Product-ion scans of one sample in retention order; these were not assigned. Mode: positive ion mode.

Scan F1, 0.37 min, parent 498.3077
Peak m/z,Rel. Int. (%)
315.2350,11
357.2421,7
367.2215,8
369.2065,8
372.9705,23
375.2527,27
381.2337,7
385.2413,10
387.2262,10
403.2500,10
409.2361,10
427.2498,7
438.1665,6
445.2547,23
480.1753,38
481.1585,11
481.2777,100
498.3043,25

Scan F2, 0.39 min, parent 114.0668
Peak m/z,Rel. Int. (%)
72.0498,4
79.0583,5
79.0702,2
86.0759,12
96.0831,3
114.0678,100

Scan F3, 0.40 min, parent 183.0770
Peak m/z,Rel. Int. (%)
92.0569,22
108.0745,10
123.0878,3
124.0231,7
127.0520,3
137.0699,56
137.0823,21
137.1120,18
138.0538,11
165.0299,12
165.0667,100
165.1057,16
166.0690,16
183.0735,67

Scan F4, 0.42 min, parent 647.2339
Peak m/z,Rel. Int. (%)
136.9416,54
218.9404,42
284.9712,41
287.0074,78
300.9433,50
302.9435,74
369.0115,35
448.9809,31
464.9544,39
466.9523,61
466.9822,46
482.9259,100
483.0174,37
546.9538,45
548.9437,45
564.9317,38
629.2153,41
647.2262,55

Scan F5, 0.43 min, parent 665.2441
Peak m/z,Rel. Int. (%)
287.0068,14
302.9439,11
315.0959,17
315.1360,27
333.1143,14
386.9827,13
468.8740,11
469.0425,14
482.9229,16
511.1992,12
529.2004,20
547.2238,15
564.9207,28
566.9329,17
587.2208,23
629.2227,13
647.2325,19
665.2383,100

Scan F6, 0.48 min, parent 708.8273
Peak m/z,Rel. Int. (%)
136.9411,28
176.8751,3
218.9435,19
234.9161,61
316.9202,62
332.8940,66
414.8959,34
430.8693,10
512.8720,79
512.9535,3
528.8481,14
610.7688,5
610.8494,100
610.9218,6
626.8333,4
708.8272,54

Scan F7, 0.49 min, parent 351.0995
Peak m/z,Rel. Int. (%)
94.9396,7
178.8707,3
188.9938,3
252.9200,66
268.0624,8
269.0372,15
269.0576,4
351.1009,100

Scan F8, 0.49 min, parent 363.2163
Peak m/z,Rel. Int. (%)
136.9582,10
136.9749,30
138.9755,23
166.9509,32
182.9651,8
183.1111,10
201.1422,9
264.9262,27
267.1774,10
269.1901,9
280.9579,7
281.0548,7
302.0193,30
302.0342,21
318.9333,13
318.9538,13
346.0134,81
363.2150,100

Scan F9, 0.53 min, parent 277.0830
Peak m/z,Rel. Int. (%)
157.0442,2
157.0530,4
194.0264,9
196.9925,2
277.0833,100

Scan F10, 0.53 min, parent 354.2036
Peak m/z,Rel. Int. (%)
135.0018,59
145.0827,17
163.0345,74
207.0191,28
232.9873,22
249.1400,30
251.0076,100
266.0280,24
267.1003,55
281.1119,28
282.1211,16
282.1329,24
294.0062,17
295.1404,25
309.1029,51
310.0229,51
319.2262,26
337.2534,35

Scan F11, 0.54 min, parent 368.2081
Peak m/z,Rel. Int. (%)
58.0698,6
164.9569,11
174.1846,100
264.9874,5
278.0061,54
287.1963,4
307.9891,4
321.9876,4
322.0007,4
324.0064,21

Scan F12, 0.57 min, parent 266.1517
Peak m/z,Rel. Int. (%)
115.0538,5
123.0585,3
131.0643,5
145.0052,13
145.0961,6
213.1153,9
224.1396,5
231.0761,7
249.1997,5
266.1516,100

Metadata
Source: Homo sapiens
Sample: material: plasma; method: QTOF positive mode
Dataset: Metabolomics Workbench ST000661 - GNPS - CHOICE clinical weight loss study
